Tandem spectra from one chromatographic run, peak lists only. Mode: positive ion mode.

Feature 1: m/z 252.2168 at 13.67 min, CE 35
235.0877 2
210.8960 1
208.1080 10
207.0945 100
197.1255 2

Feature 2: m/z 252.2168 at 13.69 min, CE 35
234.9597 2
212.0560 1
211.1603 2
209.2226 1
208.0983 10
207.1108 100

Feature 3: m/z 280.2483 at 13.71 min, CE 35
263.0723 10
262.1193 21
261.2059 8
240.0677 12
235.0250 13
205.9527 14
204.8916 100
180.1012 11
167.0149 11
149.0004 31

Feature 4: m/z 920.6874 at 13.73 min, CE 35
900.6450 4
856.9697 4
797.0099 7
791.1321 11
789.9777 100
678.8355 8
678.1060 33
675.8632 5
566.0433 6
546.0032 6

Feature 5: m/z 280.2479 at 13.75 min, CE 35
262.9706 13
262.1201 17
249.1497 9
240.1322 15
237.9417 12
234.9643 10
205.9028 14
204.8433 100
167.0543 14
148.9781 36

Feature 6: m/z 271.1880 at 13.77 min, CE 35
253.9801 10
253.0730 35
252.1076 10
248.8339 7
248.0933 4
230.8914 100
229.8869 49
228.9867 32
225.0505 10
127.0767 13

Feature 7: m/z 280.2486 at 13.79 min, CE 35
263.0035 12
262.0700 20
240.1114 15
237.7799 10
235.0153 12
205.8500 15
204.8499 100
180.0491 11
167.0504 13
148.9847 34

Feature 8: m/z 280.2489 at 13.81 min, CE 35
263.1149 10
262.0917 18
240.0983 18
237.8970 10
235.0949 11
205.9780 10
204.8239 100
180.1213 8
167.0444 11
149.0434 27

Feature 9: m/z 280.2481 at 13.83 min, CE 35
263.1575 8
262.1120 20
240.1633 15
237.9962 6
235.0018 12
205.9732 18
204.8773 100
180.0521 10
166.9359 13
149.0627 32

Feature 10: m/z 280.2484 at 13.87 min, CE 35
263.0373 12
262.0627 15
238.9404 11
237.7554 13
235.0049 11
205.8001 17
204.8362 100
180.1019 11
167.0427 13
148.9945 34

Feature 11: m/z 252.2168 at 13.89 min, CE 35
235.0942 2
213.0315 1
209.1071 3
208.0813 11
207.1077 100
151.1009 1

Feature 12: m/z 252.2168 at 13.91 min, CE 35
235.0777 1
209.1681 1
208.0738 9
207.1119 100
197.0936 2
151.1522 1

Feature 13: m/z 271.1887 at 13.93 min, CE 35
254.1421 5
253.0961 31
252.1530 6
248.7773 8
230.9311 100
229.9640 40
229.0268 26
228.2427 7
224.8030 10
126.9987 7

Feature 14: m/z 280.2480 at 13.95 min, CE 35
263.1541 14
262.1100 20
240.0219 17
238.8956 10
237.8084 10
235.0020 12
205.9984 12
204.8521 100
166.9081 11
149.1066 36

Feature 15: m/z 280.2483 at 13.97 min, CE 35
263.0733 11
262.0918 14
240.0427 14
237.8529 9
235.0753 13
205.9223 12
204.8303 100
180.0010 9
166.9745 10
149.0779 32

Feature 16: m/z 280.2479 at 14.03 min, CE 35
263.0033 12
262.1534 15
240.0554 19
238.9527 10
235.0468 16
205.8347 18
204.8466 100
167.0303 12
148.9702 35
130.1054 9

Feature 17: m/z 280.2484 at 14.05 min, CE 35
262.9432 8
262.0733 15
240.0405 13
237.9193 10
235.0698 15
205.9462 12
204.9053 100
180.0788 8
166.9303 12
149.0740 34

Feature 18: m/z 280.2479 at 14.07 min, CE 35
263.0107 14
262.0426 14
240.0341 18
237.7804 9
235.0691 10
205.9714 12
204.8690 100
180.1627 9
166.9712 11
148.9978 31

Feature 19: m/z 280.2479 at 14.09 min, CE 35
262.9768 13
262.0974 15
239.9773 9
239.0327 9
238.0323 9
234.9859 12
205.9160 12
204.8529 100
180.1712 10
148.9979 34

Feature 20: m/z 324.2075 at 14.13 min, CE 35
307.0503 1
305.0534 1
283.8815 2
282.9749 7
281.9463 5
280.0424 1
278.9808 17
269.2904 19
268.1775 100
212.1547 4

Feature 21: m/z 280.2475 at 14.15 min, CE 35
263.1490 11
262.0990 16
240.0880 16
238.9861 12
237.8599 9
235.0036 9
205.9915 13
204.8596 100
166.8911 12
149.0910 39

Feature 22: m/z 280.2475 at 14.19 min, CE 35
263.0443 14
262.0106 16
240.0684 16
237.8784 11
234.9765 14
206.0128 13
204.8339 100
180.0631 12
167.0472 11
148.9937 35

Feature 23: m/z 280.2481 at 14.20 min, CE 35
263.0405 15
262.1227 17
240.1455 11
237.9553 14
235.0100 11
234.0670 8
206.0152 11
204.8942 100
167.0243 11
149.0108 34

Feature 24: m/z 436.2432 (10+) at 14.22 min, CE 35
394.8765 1
391.9373 2
390.9278 100
278.9454 2
260.8546 2
149.0488 5

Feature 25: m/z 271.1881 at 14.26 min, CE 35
254.2321 6
253.2136 22
248.7293 8
247.0270 7
230.9565 100
230.0806 41
229.1302 20
224.8195 8
127.0550 5
85.0753 4

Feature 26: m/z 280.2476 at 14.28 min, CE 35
263.0748 10
262.0237 21
240.0820 12
238.8877 9
237.8665 10
235.0349 13
206.0503 12
204.9077 100
167.0218 10
149.1012 30

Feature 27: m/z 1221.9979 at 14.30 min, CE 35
1091.1038 20
1089.9398 100
990.9906 10
989.9680 66
979.0835 10
977.9896 23
889.9818 14
877.9247 27
777.9518 9
767.0675 9

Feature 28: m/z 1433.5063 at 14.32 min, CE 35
1395.0436 100
1340.1481 56
1338.1913 69
1271.8340 33
1222.5303 55

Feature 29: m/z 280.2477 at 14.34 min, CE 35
263.0822 8
262.0929 14
240.0719 14
239.0689 12
238.0386 10
234.9752 8
205.9382 10
204.8465 100
167.0148 10
149.0095 36

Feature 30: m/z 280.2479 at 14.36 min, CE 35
263.0092 12
262.0707 18
239.9985 15
238.9391 10
235.1537 9
205.9285 10
204.8686 100
179.9979 10
167.0116 10
148.9671 29

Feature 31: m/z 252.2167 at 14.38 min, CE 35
235.1737 2
212.9263 1
211.0494 1
208.0660 10
207.0433 100
197.1508 1

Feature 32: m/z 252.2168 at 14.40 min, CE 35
235.1050 2
211.9780 1
211.1032 1
208.2323 9
207.1227 100

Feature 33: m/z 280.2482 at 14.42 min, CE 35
262.9385 10
262.0499 26
240.1135 16
238.9384 10
237.9215 13
235.0379 13
205.8646 13
204.8302 100
180.0701 10
149.0955 35

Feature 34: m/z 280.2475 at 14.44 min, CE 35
263.1314 13
262.1240 14
240.1418 19
239.0073 10
234.9588 11
206.0708 12
204.9067 100
180.0970 13
167.0526 11
149.0791 31

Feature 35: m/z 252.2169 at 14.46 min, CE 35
235.2010 3
210.9384 2
209.0374 2
208.0705 11
207.0646 100

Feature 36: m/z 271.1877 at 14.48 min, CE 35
254.2210 8
253.1746 29
252.2009 7
230.9287 100
229.9865 49
228.9894 26
226.1578 5
225.0685 11
127.1249 5
85.0644 4

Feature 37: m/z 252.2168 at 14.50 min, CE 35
235.0946 2
213.0229 1
208.1992 10
207.1211 100

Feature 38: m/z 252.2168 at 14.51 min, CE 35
235.0811 3
212.9447 1
212.0101 2
211.0532 1
209.2112 2
208.1808 9
207.1028 100
197.2075 2
151.1797 1

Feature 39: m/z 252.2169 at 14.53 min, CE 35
235.0667 2
211.0237 1
208.1941 10
207.1058 100
197.0665 2

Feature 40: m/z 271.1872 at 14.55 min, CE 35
254.0923 17
253.1607 27
247.2956 8
235.1603 5
231.0351 100
230.0923 72
229.1304 26
226.1908 6
225.1392 19
127.0123 8

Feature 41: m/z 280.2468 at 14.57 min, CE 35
263.0847 11
262.0234 15
240.0896 13
238.9686 8
234.9596 11
205.8797 13
204.8375 100
180.1094 9
167.0620 10
149.0206 41

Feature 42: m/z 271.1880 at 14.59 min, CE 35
271.1846 4
254.0729 7
253.2585 22
252.3092 10
248.7475 9
230.9591 100
230.0231 40
225.9854 6
225.1207 7
127.0820 6

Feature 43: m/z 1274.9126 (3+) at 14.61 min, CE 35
1207.1440 100

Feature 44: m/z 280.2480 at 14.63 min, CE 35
263.1692 11
262.0395 16
261.0372 6
240.0691 14
235.0849 11
205.7755 11
204.8344 100
180.1501 8
167.0503 11
148.9769 37

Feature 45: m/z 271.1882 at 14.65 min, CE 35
254.1168 8
253.1313 24
252.2127 5
248.7827 14
247.9524 5
230.9445 100
229.9008 47
229.0995 21
225.1394 8
127.0159 11

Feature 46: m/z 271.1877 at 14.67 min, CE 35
254.1333 7
253.1884 37
251.9126 10
248.7615 9
230.9130 100
229.8857 57
228.9411 32
225.1177 10
214.0592 4
127.0077 7

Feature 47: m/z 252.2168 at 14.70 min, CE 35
235.1302 1
211.0850 1
209.1641 3
208.0899 11
207.1127 100
197.1773 1

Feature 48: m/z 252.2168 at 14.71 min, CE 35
235.0818 3
213.1525 1
212.0436 1
209.1621 1
208.1118 14
207.1037 100
197.0665 2

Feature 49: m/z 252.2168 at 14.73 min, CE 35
235.1657 2
213.0130 1
212.0149 1
208.0723 10
207.0701 100
197.1361 2

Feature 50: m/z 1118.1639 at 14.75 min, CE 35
1116.2870 43
1025.9404 100
1010.0485 78
983.7697 35

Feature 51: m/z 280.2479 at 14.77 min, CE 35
262.9876 11
262.0741 15
239.9460 16
238.9321 8
235.0185 14
205.9400 15
204.8548 100
180.0675 10
166.9505 9
148.9532 34

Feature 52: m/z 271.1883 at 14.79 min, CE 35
254.0388 8
253.0767 30
252.1338 13
248.7825 13
230.9412 100
229.9232 50
229.0387 31
227.1361 7
226.1291 9
225.1838 15

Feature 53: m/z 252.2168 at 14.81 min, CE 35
235.0947 2
213.0546 1
211.9665 1
209.0381 2
208.2033 11
207.0900 100
197.2168 2

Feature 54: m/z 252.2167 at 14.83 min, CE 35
235.0555 2
211.0682 2
208.2036 12
207.0547 100
197.0328 2
193.0643 2
151.1494 1

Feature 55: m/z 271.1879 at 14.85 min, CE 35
254.0227 7
253.1160 27
252.2983 6
246.9453 5
230.9589 100
229.9884 47
229.1430 28
225.1297 9
126.9890 8
84.9562 6

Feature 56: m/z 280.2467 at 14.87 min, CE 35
262.9867 14
262.0826 11
240.0074 10
238.9611 7
235.0351 12
205.9273 11
204.8957 100
167.0920 12
149.1035 37
130.0881 7

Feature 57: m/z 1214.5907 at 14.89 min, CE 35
1190.3120 68
1167.8590 24
1128.5796 39
1099.8202 92
438.0366 100

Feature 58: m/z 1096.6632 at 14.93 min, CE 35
1014.7347 75
845.2406 100

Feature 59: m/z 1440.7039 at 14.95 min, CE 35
1151.9941 100

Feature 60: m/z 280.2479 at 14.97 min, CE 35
262.9361 14
262.1570 13
239.9967 12
237.7786 9
234.9935 10
205.7966 11
204.9085 100
180.2021 12
167.0921 15
148.9666 36

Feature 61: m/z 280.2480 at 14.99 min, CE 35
263.0062 13
262.0566 12
240.0977 17
238.9230 8
237.9052 8
235.0372 9
205.9070 10
204.8560 100
166.9182 11
149.0837 33

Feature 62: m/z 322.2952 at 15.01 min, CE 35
305.1625 15
304.0051 11
302.9525 19
281.9061 56
280.8245 100
279.9086 49
277.0978 12
276.0460 11
274.9091 16
249.0246 11

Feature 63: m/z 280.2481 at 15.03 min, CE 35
263.0054 10
262.0734 13
240.1089 15
239.1217 9
235.0611 9
205.8797 11
204.8834 100
180.1135 6
167.0020 11
148.9670 35

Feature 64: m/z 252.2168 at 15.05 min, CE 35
234.9951 2
212.0179 1
209.1578 1
208.1661 12
207.0985 100
197.2124 2

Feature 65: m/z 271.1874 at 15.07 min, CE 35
253.1841 36
248.7637 10
247.8387 7
247.0787 3
230.8987 100
229.9264 57
228.9784 28
225.1019 18
224.2492 8
126.9237 8

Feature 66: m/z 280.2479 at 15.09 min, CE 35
263.1217 8
262.1309 18
240.1135 16
238.8952 10
234.9232 9
205.8613 15
204.8312 100
180.1108 8
167.0137 9
149.0763 34

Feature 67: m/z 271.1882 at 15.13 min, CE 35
254.9383 8
254.0362 9
253.0291 29
251.8480 11
248.7934 8
230.8895 100
229.8802 56
228.9794 27
225.1721 15
126.9960 12

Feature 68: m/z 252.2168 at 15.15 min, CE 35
235.1522 2
212.0055 1
209.1622 2
208.2133 9
207.0874 100

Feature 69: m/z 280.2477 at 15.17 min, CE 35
263.0795 11
262.1446 15
240.0344 16
239.0164 11
237.7934 9
234.9513 12
205.9407 11
204.8910 100
166.9199 12
149.0571 35

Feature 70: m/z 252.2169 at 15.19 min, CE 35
235.0042 2
212.9210 1
209.2035 1
208.0122 11
207.0271 100
197.1022 1

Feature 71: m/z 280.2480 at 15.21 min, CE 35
263.0692 12
262.1380 13
249.0861 7
240.0996 15
238.9670 7
234.9869 11
206.0533 10
204.9059 100
166.9956 10
149.0662 31

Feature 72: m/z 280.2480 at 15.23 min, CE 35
262.9863 12
262.0620 18
240.1064 11
239.0397 9
237.7574 8
235.0283 11
205.9600 11
204.9083 100
166.9889 10
149.0624 35

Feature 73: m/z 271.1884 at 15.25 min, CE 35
254.0135 12
252.9413 41
248.7910 14
247.7190 6
230.9371 100
229.9231 87
228.9753 33
227.2184 7
225.0404 21
224.1604 5

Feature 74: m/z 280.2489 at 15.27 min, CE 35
263.0056 11
262.0516 15
249.0276 7
240.0249 14
238.9981 7
235.1097 11
205.7610 15
204.8364 100
166.9772 13
149.0679 37

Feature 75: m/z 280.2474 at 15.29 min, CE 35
263.0842 9
262.1387 15
240.0054 12
239.0073 9
235.0249 9
205.8749 13
204.8178 100
180.1276 9
167.0234 10
149.0495 36

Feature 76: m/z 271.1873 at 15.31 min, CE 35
253.1274 33
252.0192 9
248.0128 13
230.9417 100
229.9043 44
229.0036 25
226.0927 5
225.0321 22
223.7771 5
126.9244 7

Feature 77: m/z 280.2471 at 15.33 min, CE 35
263.0841 9
262.0708 11
239.9993 11
238.8731 8
234.9754 9
205.8588 10
204.8409 100
180.0831 7
167.0541 8
148.9754 32

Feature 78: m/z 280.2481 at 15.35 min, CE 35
262.9629 10
261.9791 17
240.0814 11
239.0993 12
234.9526 15
205.9736 10
204.8704 100
180.0886 11
167.0239 10
149.0074 33

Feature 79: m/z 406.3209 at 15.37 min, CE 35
395.0693 16
387.9962 14
365.6958 37
364.7224 100
363.7597 68
361.0411 24
360.3612 23
359.2512 38
270.8436 12
144.8902 19

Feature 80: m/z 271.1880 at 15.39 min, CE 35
254.0492 12
253.0058 41
251.9468 8
231.0251 100
229.9644 54
229.1007 38
227.2056 10
225.0265 19
127.0413 14
84.9640 9

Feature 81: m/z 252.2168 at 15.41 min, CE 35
235.1506 1
211.0780 1
209.1558 1
208.2092 9
207.1174 100
197.1236 2

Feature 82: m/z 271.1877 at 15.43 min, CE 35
254.0846 9
253.1097 36
252.2533 9
248.9109 11
248.0124 15
230.8881 100
229.8560 58
228.9398 44
225.0431 17
127.0728 9

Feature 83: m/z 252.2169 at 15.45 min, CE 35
235.0790 2
210.9615 1
209.2321 1
208.1476 11
207.0721 100
197.0572 1

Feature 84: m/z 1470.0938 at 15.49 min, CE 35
1139.7013 100

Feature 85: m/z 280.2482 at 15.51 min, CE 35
263.1203 10
262.0666 14
240.1691 14
237.9331 10
234.2496 9
205.9249 12
204.9082 100
180.1332 9
166.9670 13
149.0225 33

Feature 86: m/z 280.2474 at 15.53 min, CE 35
263.0628 10
262.0998 14
239.9616 12
238.9949 7
237.9163 7
234.9910 11
205.9269 16
204.8051 100
167.0450 13
149.0351 35

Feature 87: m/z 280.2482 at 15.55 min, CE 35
262.9544 9
262.1104 13
261.0468 9
240.0933 15
235.0237 12
205.9211 12
204.9082 100
180.1018 6
166.9878 14
149.0102 35

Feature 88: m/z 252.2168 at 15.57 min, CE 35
235.1641 2
212.9548 1
211.9985 1
210.9620 2
209.1943 1
208.0996 10
207.0671 100
151.1424 1

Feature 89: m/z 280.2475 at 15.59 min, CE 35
263.0505 9
262.1868 12
239.9751 14
239.0885 6
234.9417 9
206.0308 9
204.9071 100
180.0077 8
166.9931 11
149.1236 33

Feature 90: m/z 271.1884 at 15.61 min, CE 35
253.9880 8
253.1281 40
252.1299 6
248.7501 8
230.8949 100
229.9298 58
229.0210 31
224.9604 14
224.0762 5
127.0700 11

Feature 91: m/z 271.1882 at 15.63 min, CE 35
252.8791 32
248.9598 15
247.8515 8
230.9566 100
229.9079 47
229.0030 33
226.9468 8
226.0731 8
225.0946 23
127.0293 14

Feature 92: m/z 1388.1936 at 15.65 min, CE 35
1295.1134 100
1078.9468 71

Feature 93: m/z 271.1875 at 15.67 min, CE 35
254.0496 13
253.1998 41
252.2940 13
235.2176 5
230.9023 100
229.9447 47
228.9556 50
227.1557 5
226.1023 6
225.0249 25

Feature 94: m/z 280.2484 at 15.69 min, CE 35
262.9996 11
262.0913 17
240.1015 12
237.9261 8
234.9820 14
205.8869 17
204.9134 100
180.1254 8
167.1082 11
149.0354 31

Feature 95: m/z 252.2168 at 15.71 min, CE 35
235.1076 1
208.1303 13
207.1051 100
197.1270 1
151.1105 2

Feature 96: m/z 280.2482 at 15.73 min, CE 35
263.0334 12
261.9776 20
240.0380 9
238.9806 7
237.9491 9
234.9857 9
206.0543 13
204.8810 100
166.9130 13
149.1390 37

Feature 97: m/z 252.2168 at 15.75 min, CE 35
212.9075 1
208.0476 9
207.0594 100
193.1673 1

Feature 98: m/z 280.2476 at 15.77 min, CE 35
263.0630 15
262.0580 16
240.0742 11
237.8475 7
235.0735 11
206.0171 10
204.8374 100
166.9147 9
163.0250 7
148.9843 37

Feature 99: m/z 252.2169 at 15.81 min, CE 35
235.0443 1
213.0339 1
211.0460 1
209.2405 2
208.1354 11
207.0996 100
197.1972 1

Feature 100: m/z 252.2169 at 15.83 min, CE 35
234.9863 2
209.0892 1
208.2068 12
207.0744 100
151.1012 1

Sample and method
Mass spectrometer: LTQ-FT (Thermo Fisher Scientific)
Run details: blank or medium control
Dataset: Lotus japonicus flower metabolite analysis
Accession: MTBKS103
